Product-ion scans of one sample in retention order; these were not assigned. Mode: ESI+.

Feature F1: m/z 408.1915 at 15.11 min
s >50%: m/z 166.0869, 212.0934, 229.1193
m 15-50%: m/z 110.0230, 129.1020, 132.1029, 141.1030, 155.1161, 183.1145, 187.1086, 230.1242, 246.1447
w <15%: m/z 124.0385, 129.0657, 130.0496, 136.0769, 144.0645, 165.0649, 167.0932, 169.0966, 195.0767, 197.1282, 205.0698, 212.1287, 213.0964, 214.0740, 284.1370, 323.2051

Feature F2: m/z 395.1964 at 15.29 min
s >50%: m/z 128.1066
m 15-50%: m/z 114.0886, 129.1049, 229.1543, 230.1389
w <15%: m/z 100.0743, 102.0573, 110.0717, 110.0958, 120.0832, 126.1162, 127.0404, 146.0244, 152.0857, 153.1050, 171.1133, 173.1271, 181.0676, 182.0845, 192.0929, 212.1293, 233.1385, 234.1191, 238.0817, 275.1694, 294.1922, 391.7391, 393.2084

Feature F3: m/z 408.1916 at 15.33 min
s >50%: m/z 166.0880, 183.1149, 212.0928, 229.1196
m 15-50%: m/z 109.0283, 110.0217, 124.0438, 129.0665, 129.1040, 132.1025, 141.1031, 165.0661, 167.0906, 172.0589, 187.1077, 188.0718, 199.1051, 253.1183, 265.1210
w <15%: m/z 112.0411, 140.1076, 150.0566, 166.0612, 184.1159, 201.1222, 211.1068, 229.1501, 271.1227

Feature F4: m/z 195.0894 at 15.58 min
s >50%: m/z 195.0918
w <15%: m/z 93.0595, 116.9685, 117.0419, 123.0887, 129.0447, 136.0351, 148.1077, 158.0876, 164.9507, 167.0744, 169.0620, 170.0666, 178.0687, 179.0716, 180.0735, 193.1751

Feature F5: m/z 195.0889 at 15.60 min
s >50%: m/z 195.0919
w <15%: m/z 88.9411, 96.0888, 114.9552, 116.9677, 117.0465, 120.9691, 124.1144, 131.0606, 139.0597, 142.0203, 151.0578, 166.0660, 168.0723, 169.0631, 177.0565, 178.0679, 179.0701, 185.1058

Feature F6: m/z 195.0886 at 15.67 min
s >50%: m/z 195.0921
w <15%: m/z 93.0569, 96.0673, 109.0530, 117.0453, 118.0513, 120.0480, 121.9926, 134.0940, 151.0551, 152.0488, 154.0734, 163.0587, 164.0938, 167.0733, 168.0783, 169.0717, 177.0581, 178.0663, 180.0602

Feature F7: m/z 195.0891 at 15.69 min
s >50%: m/z 195.0923
w <15%: m/z 92.0500, 93.0566, 94.0705, 108.0669, 117.0443, 119.0610, 123.0932, 128.0686, 130.9832, 136.0723, 136.9760, 150.9598, 151.0522, 154.0734, 168.0821, 178.0653, 179.0682, 193.0755

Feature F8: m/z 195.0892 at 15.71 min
s >50%: m/z 195.0925
w <15%: m/z 93.0627, 98.9754, 107.0627, 117.0449, 118.0556, 135.0560, 136.0816, 141.0732, 151.0594, 169.0738, 177.0580, 178.0645, 179.0636

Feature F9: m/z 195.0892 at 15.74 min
s >50%: m/z 195.0924
w <15%: m/z 92.0513, 94.0648, 103.0561, 114.9702, 117.0459, 118.0500, 139.0856, 149.1079, 150.0489, 151.0533, 152.0559, 166.0636, 167.0729, 168.0876, 169.0648, 170.0590, 177.0602, 178.0668, 179.0677, 193.0799

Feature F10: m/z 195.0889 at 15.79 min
s >50%: m/z 195.0926
w <15%: m/z 92.0488, 93.0564, 117.0461, 118.0583, 119.0588, 120.0590, 132.0778, 133.0072, 136.0538, 140.0510, 141.0741, 147.0594, 147.9553, 149.0724, 150.0621, 151.0540, 152.0661, 153.0608, 167.0738, 168.0939, 169.0663, 177.0592, 178.0676, 179.0727, 180.0656

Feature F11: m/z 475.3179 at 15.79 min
s >50%: m/z 249.1588
w <15%: m/z 120.0851, 129.1010, 138.0907, 141.1072, 155.1341, 182.0807, 183.1111, 194.0910, 214.1176, 216.0980, 223.0688, 223.1312, 229.1536, 236.1212, 245.0744, 249.0979, 249.2015, 250.1622, 251.1608, 260.1525, 280.1125, 301.1390, 332.1674, 350.1209, 360.1603, 362.2112, 376.2094

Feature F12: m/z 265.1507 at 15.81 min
s >50%: m/z 120.0816
m 15-50%: m/z 103.0538
w <15%: m/z 101.9387, 116.0740, 121.0819, 121.1026, 125.1111, 129.0154, 131.0479, 132.0527, 135.9610, 143.0506, 144.0848, 146.0593, 150.0134, 152.0440, 153.0657, 159.0920, 166.0917, 172.0744, 178.0488, 188.0718, 195.9876, 218.0811, 221.1337, 223.0955, 246.0756, 249.1355

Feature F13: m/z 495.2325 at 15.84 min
s >50%: m/z 259.1163
m 15-50%: m/z 114.0925, 129.1046, 171.1488, 199.1453, 260.1161
w <15%: m/z 120.0830, 155.0896, 197.0931, 213.1578, 217.1210, 227.0572, 233.1185, 234.1306, 239.0862, 241.1492, 249.1559, 262.1213, 263.1346, 265.1582, 279.1617, 294.1822, 327.1638, 328.2004, 345.2198, 363.1732, 374.1902, 438.2055

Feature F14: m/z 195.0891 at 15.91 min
s >50%: m/z 195.0931
w <15%: m/z 93.0550, 94.0647, 115.0554, 116.9679, 117.0405, 118.0531, 151.0501, 154.0746, 155.0721, 167.0739, 168.0722, 169.0668, 177.0578, 178.0643, 179.0652, 193.0811

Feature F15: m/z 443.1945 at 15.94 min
s >50%: m/z 114.0922
m 15-50%: m/z 136.0737, 156.0701, 217.0992, 234.1301, 277.1502
w <15%: m/z 115.0958, 127.0378, 144.0703, 162.0900, 178.0839, 182.0821, 200.0733, 212.1044, 213.1295, 216.1275, 221.0894, 229.1523, 230.1415, 246.0798, 249.1586, 263.1008, 278.1558, 282.1520, 288.0348, 323.1837, 360.1781, 400.1825

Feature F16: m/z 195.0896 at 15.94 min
s >50%: m/z 195.0921
w <15%: m/z 93.0582, 117.0457, 120.0851, 121.9926, 125.0400, 125.9889, 127.0535, 133.0577, 136.0630, 151.0544, 151.0967, 152.0538, 155.0598, 177.0618, 178.0689, 179.0642

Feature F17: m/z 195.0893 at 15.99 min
s >50%: m/z 195.0923
w <15%: m/z 94.0667, 98.0577, 117.0454, 148.0206, 151.0536, 152.0489, 154.0792, 168.0785, 169.0750, 177.0605, 178.0644, 186.9256

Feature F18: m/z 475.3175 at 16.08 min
s >50%: m/z 249.1584
m 15-50%: m/z 159.0760, 250.1618
w <15%: m/z 116.0723, 122.0628, 129.1031, 142.0677, 150.0912, 159.0935, 168.0861, 169.0981, 187.0721, 197.1286, 197.1667, 207.0741, 208.1084, 211.1098, 231.1802, 239.1566, 243.1336, 247.1311, 248.1853, 251.1575, 260.1513, 262.1499, 264.1368, 265.1201, 344.1967

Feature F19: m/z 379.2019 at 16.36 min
s >50%: m/z 114.0920
m 15-50%: m/z 200.0955
w <15%: m/z 97.0326, 97.0689, 105.0315, 116.0751, 118.0879, 120.0826, 122.0630, 129.1055, 130.0679, 136.0771, 166.0585, 167.1004, 174.0206, 180.0990, 198.1156, 213.1623, 220.0944, 228.1311, 236.1181, 259.1707, 284.0332, 288.1362, 295.1599, 299.1894, 333.2448, 343.1209

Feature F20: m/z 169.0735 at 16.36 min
s >50%: m/z 115.0545, 169.0760
m 15-50%: m/z 142.0676
w <15%: m/z 102.0392, 107.0648, 112.0069, 116.0536, 118.0652, 121.0764, 128.0479, 141.0569, 146.9896

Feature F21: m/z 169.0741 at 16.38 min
s >50%: m/z 115.0547, 169.0765
w <15%: m/z 108.0720, 114.9957, 116.0572, 121.0771, 122.0820, 140.0498, 141.0595, 142.0650, 143.0666, 167.0617

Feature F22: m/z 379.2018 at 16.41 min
s >50%: m/z 114.0917
m 15-50%: m/z 160.0969, 216.1261
w <15%: m/z 102.0894, 115.0975, 120.0836, 139.0856, 150.0921, 152.0710, 157.1093, 179.1170, 180.1011, 183.1223, 186.1099, 198.0334, 198.1078, 204.1206, 207.0657, 212.0994, 217.1573, 218.1340, 235.1063, 241.1134, 244.1238, 245.1283, 263.1104, 314.7216, 325.1823

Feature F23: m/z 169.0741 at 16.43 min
s >50%: m/z 115.0550, 169.0764
m 15-50%: m/z 116.0586, 121.0751, 142.0647
w <15%: m/z 104.0570, 108.0692, 111.0577, 113.0374, 114.0394, 120.0665, 121.9685, 122.0846, 122.1223, 124.9933, 126.0224, 127.9899, 129.0448, 140.0510, 141.0562, 143.0684, 167.0592

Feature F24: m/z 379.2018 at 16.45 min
s >50%: m/z 114.0920
m 15-50%: m/z 198.1102, 216.1244
w <15%: m/z 98.0969, 112.0783, 113.9468, 115.0963, 120.0833, 124.0812, 130.0450, 133.0667, 142.1055, 149.0568, 150.0920, 157.0725, 160.0987, 171.1469, 175.0895, 203.1077, 213.1580, 217.1246, 217.1586, 235.1026, 253.1245, 259.1662, 273.0950, 277.1542, 312.1726

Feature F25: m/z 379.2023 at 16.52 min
s >50%: m/z 114.0922
m 15-50%: m/z 198.1124, 216.1266
w <15%: m/z 120.0800, 127.0413, 129.0990, 150.0936, 160.0960, 166.0887, 180.1034, 213.1615, 217.1292, 217.1557, 227.1364, 259.1686

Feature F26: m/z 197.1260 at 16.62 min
s >50%: m/z 195.0925
w <15%: m/z 98.0612, 124.1124, 154.0744, 178.0664, 194.0852

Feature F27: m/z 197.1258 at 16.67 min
s >50%: m/z 195.0927
w <15%: m/z 98.0603, 117.0449, 124.1126, 152.0602, 154.0731, 168.0816, 178.0641, 179.0668, 194.0841

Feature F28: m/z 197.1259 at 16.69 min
s >50%: m/z 195.0918
w <15%: m/z 92.0526, 98.0589, 106.0691, 113.9617, 116.9700, 117.0410, 118.0542, 121.9004, 124.1142, 125.0688, 128.0438, 135.0582, 137.1078, 138.9518, 151.0599, 153.0678, 154.0740, 165.9892, 167.0752, 169.0673, 170.0666, 178.0647, 180.0735, 194.0844

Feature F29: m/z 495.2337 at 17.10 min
s >50%: m/z 259.1167
m 15-50%: m/z 260.1197
w <15%: m/z 71.0635, 108.0484, 109.0241, 128.1066, 129.0652, 129.1031, 136.0817, 142.0821, 142.1176, 173.0907, 185.1656, 199.1824, 203.1105, 227.1732, 231.0384, 240.1697, 255.1705, 256.1741, 257.0915, 262.0988, 278.1295, 314.2070, 325.6551, 355.1467, 399.0778, 478.2563

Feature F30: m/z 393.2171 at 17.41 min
s >50%: m/z 128.1077
m 15-50%: m/z 230.1384
w <15%: m/z 104.0515, 112.0768, 120.0830, 121.0821, 127.0384, 137.0995, 138.0604, 138.1328, 139.0879, 160.0980, 164.1096, 175.1213, 177.1169, 183.1104, 194.1216, 198.1090, 200.9852, 207.1488, 227.1759, 231.1698, 239.0677, 247.0967, 267.0827, 271.1143, 273.1798, 301.1598

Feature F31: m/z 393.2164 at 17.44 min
s >50%: m/z 128.1077
m 15-50%: m/z 230.1396
w <15%: m/z 91.0538, 111.0409, 115.0405, 120.0816, 126.0916, 129.1103, 147.0798, 149.0241, 155.1272, 160.1243, 164.1086, 175.1133, 178.0965, 194.1138, 212.1360, 217.1190, 227.1781, 231.1414, 232.1168, 244.1160, 248.1573, 273.1721

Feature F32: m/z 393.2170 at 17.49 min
s >50%: m/z 128.1078
m 15-50%: m/z 120.0803, 149.0263
w <15%: m/z 92.0584, 118.0737, 126.0884, 129.1092, 132.1030, 137.0762, 154.0883, 155.1181, 156.0940, 157.1342, 160.0991, 164.1093, 166.0901, 183.1121, 194.1208, 198.1133, 212.1391, 214.1041, 217.1220, 224.0797, 226.1236, 227.1788, 230.1400, 270.1198, 393.2129

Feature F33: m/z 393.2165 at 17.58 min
s >50%: m/z 114.0923, 128.1070
m 15-50%: m/z 115.0947, 120.0796, 164.1092
w <15%: m/z 100.1181, 109.0289, 132.1008, 138.0527, 138.0908, 143.1221, 151.0992, 155.1188, 174.1120, 177.0130, 189.1068, 198.1155, 199.1216, 213.1238, 216.1218, 227.1680, 228.1761, 231.1725, 250.0310, 273.1746, 309.1785, 329.1774, 357.2071

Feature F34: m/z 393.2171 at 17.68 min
s >50%: m/z 114.0920, 128.1071
m 15-50%: m/z 150.0921, 216.1250, 230.1394, 273.1804
w <15%: m/z 100.1105, 115.0960, 118.0854, 120.0825, 127.0413, 129.1115, 132.1024, 133.1052, 156.0659, 160.0921, 164.1082, 174.1140, 198.1149, 212.1284, 217.0927, 227.1777, 231.1478, 231.1688, 263.1776, 269.1730, 309.1833

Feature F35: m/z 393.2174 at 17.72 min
s >50%: m/z 114.0921, 128.1076
m 15-50%: m/z 216.1242, 273.1826
w <15%: m/z 96.0820, 98.0971, 115.0961, 129.1096, 132.1033, 150.0920, 164.1090, 174.1120, 180.1043, 185.1649, 198.1135, 212.1297, 217.1270, 227.1787, 230.1400, 231.1713, 309.1804

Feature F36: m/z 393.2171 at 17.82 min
s >50%: m/z 128.1077
m 15-50%: m/z 114.0913
w <15%: m/z 100.1136, 120.0834, 126.0529, 129.1109, 140.1082, 150.0912, 160.0966, 164.1085, 174.1148, 198.1112, 216.1227, 217.1279, 227.1783, 230.1404, 273.1803, 274.1800, 309.1794

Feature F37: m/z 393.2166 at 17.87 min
s >50%: m/z 114.0911
m 15-50%: m/z 115.0933, 128.1069, 216.1237
w <15%: m/z 96.0792, 114.1296, 120.0830, 125.0201, 129.1082, 138.0932, 141.1049, 148.0522, 149.0268, 150.0927, 151.0895, 160.0993, 162.0601, 165.1374, 169.0622, 176.0814, 202.0862, 209.0611, 225.1736, 226.0636, 228.1792, 249.0981, 273.1847, 309.1846

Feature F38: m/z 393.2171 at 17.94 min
s >50%: m/z 114.0921
m 15-50%: m/z 150.0911, 216.1232
w <15%: m/z 103.0397, 108.0461, 109.0301, 115.0933, 128.1067, 129.1192, 132.1005, 148.9824, 149.0241, 152.1150, 172.1316, 174.1116, 180.1134, 194.0216, 198.1121, 201.1189, 210.1133, 217.1339, 227.1761, 229.1589, 231.1686, 234.1401, 263.1760, 273.1776, 309.1823

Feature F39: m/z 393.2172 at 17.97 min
s >50%: m/z 114.0920
m 15-50%: m/z 115.0937, 132.1024, 198.1119, 216.1225, 273.1822
w <15%: m/z 67.0079, 96.0809, 110.0769, 112.0551, 120.0791, 127.0347, 128.1049, 150.0895, 152.1444, 159.0941, 174.1112, 180.1035, 182.1176, 191.1518, 227.1797, 234.1358, 258.1360, 263.1759, 265.1264, 309.1766, 365.2292, 391.1524

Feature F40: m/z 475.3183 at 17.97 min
s >50%: m/z 197.1275, 244.0924, 263.1370
m 15-50%: m/z 102.0671, 116.1070, 120.0849, 127.0578, 133.0369, 136.0791, 158.0800, 173.0563, 173.1295, 183.1437, 189.1338, 201.1167, 214.0766, 226.1588, 229.1077, 235.0721, 238.1305, 245.1124, 263.0519, 272.1855, 273.1310, 277.1184, 310.1522, 318.0989, 361.3408

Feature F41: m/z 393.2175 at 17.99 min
s >50%: m/z 114.0914
m 15-50%: m/z 216.1240, 309.1819
w <15%: m/z 94.0666, 109.0281, 110.0624, 120.0798, 136.0758, 138.0557, 141.1047, 150.0952, 152.0782, 156.0634, 156.1014, 173.1035, 174.1131, 181.0781, 181.1698, 196.0988, 198.1101, 199.1176, 212.1377, 217.1341, 227.1719, 234.1311, 264.1756, 294.8813, 297.1735

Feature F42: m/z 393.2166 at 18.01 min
s >50%: m/z 114.0923
m 15-50%: m/z 150.0919, 174.1120, 216.1228, 273.1783
w <15%: m/z 115.0972, 119.0457, 128.1070, 130.0541, 130.0858, 132.1034, 138.0942, 145.0672, 147.0911, 149.0218, 156.0667, 157.1066, 159.0993, 173.1098, 194.1214, 198.1101, 199.1260, 224.0974, 227.1704, 251.0252, 293.1844, 309.1816, 393.2154

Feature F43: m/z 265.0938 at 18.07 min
s >50%: m/z 206.0856
m 15-50%: m/z 205.0766, 207.0901, 219.0914, 220.0963, 247.0886, 248.0954
w <15%: m/z 141.0622, 148.0762, 167.0590, 182.0829, 185.0730, 186.0725, 193.0715, 208.0983, 221.1041, 234.0764, 235.0863, 237.1131, 246.7184, 263.1489

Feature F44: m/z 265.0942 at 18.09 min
s >50%: m/z 206.0851
m 15-50%: m/z 167.0611, 185.0720, 207.0905, 219.0937, 247.0863
w <15%: m/z 120.0808, 141.1025, 154.0489, 169.0769, 201.1431, 205.0731, 205.0962, 208.0972, 209.1038, 218.0874, 220.0884, 234.0781, 235.0895, 237.1011, 248.0949

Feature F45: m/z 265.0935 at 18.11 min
s >50%: m/z 206.0842, 207.0910
m 15-50%: m/z 167.0609, 185.0740, 219.0936, 235.0867, 247.0878, 248.0895
w <15%: m/z 168.0656, 193.0825, 205.0778, 208.0965, 209.1067, 218.0826, 220.0950

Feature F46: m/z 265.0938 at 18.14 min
s >50%: m/z 206.0847
m 15-50%: m/z 167.0613, 207.0910, 219.0917, 247.0878, 265.0962
w <15%: m/z 120.0808, 168.0657, 185.0712, 208.1016, 234.0885, 235.0845, 248.0910

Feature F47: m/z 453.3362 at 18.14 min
s >50%: m/z 209.1665, 210.1516, 326.2789
m 15-50%: m/z 128.0731, 139.0849, 226.1940, 228.1591, 336.2299, 435.3358
w <15%: m/z 100.1134, 116.0734, 146.0676, 164.1499, 170.0537, 197.0720, 211.0879, 219.0512, 227.1758, 265.1041, 293.1938, 305.1201, 307.1658, 309.2299, 327.2850, 337.2369, 417.3282, 436.3452, 437.3432

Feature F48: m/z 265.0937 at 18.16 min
s >50%: m/z 206.0848
m 15-50%: m/z 185.0701, 207.0911, 219.0932, 235.0887, 247.0864, 265.0970
w <15%: m/z 115.0598, 120.0815, 140.0497, 167.0600, 193.0749, 205.0791, 208.0963, 218.0873, 237.1012, 248.0942

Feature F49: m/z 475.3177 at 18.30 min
s >50%: m/z 132.1006, 181.0942, 203.0537, 209.1394, 212.1464, 219.1099, 226.1140, 229.0627, 265.1589, 280.1489, 291.1238, 300.2147, 311.1827, 312.1375, 316.1870, 327.2389, 364.2383, 368.1689, 439.1078, 446.1776

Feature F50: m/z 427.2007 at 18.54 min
s >50%: m/z 114.0921
m 15-50%: m/z 166.0880, 208.0972, 216.1218
w <15%: m/z 96.0420, 97.0325, 115.0954, 120.0786, 121.0851, 126.0916, 140.0792, 150.0957, 162.0910, 163.0929, 167.0875, 170.1263, 180.1030, 196.0851, 198.1151, 215.1401, 217.1279, 265.1555, 292.1245, 297.1600, 307.1628, 331.0449, 343.1648, 344.1786

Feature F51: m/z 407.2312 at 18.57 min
s >50%: m/z 128.1078
w <15%: m/z 100.1141, 125.0689, 126.0983, 129.1109, 132.1052, 144.0632, 146.1277, 161.1096, 165.1066, 169.0336, 174.1205, 212.1336, 214.1485, 216.1153, 230.1397, 230.1687, 240.2096, 242.1310, 258.0934, 264.1435, 265.2013, 271.1273, 287.1945, 288.2002, 307.2111, 323.1934, 325.2054

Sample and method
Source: Pseudomonas aeruginosa
MS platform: maXis
Preparation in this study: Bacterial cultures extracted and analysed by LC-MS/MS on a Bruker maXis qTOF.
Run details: treatment: phenazine-1-carboxamide; strain: PAO1; genotype: wild type
Project: Paeruginosa PAO1 - PhzF2 metabolomics
MassIVE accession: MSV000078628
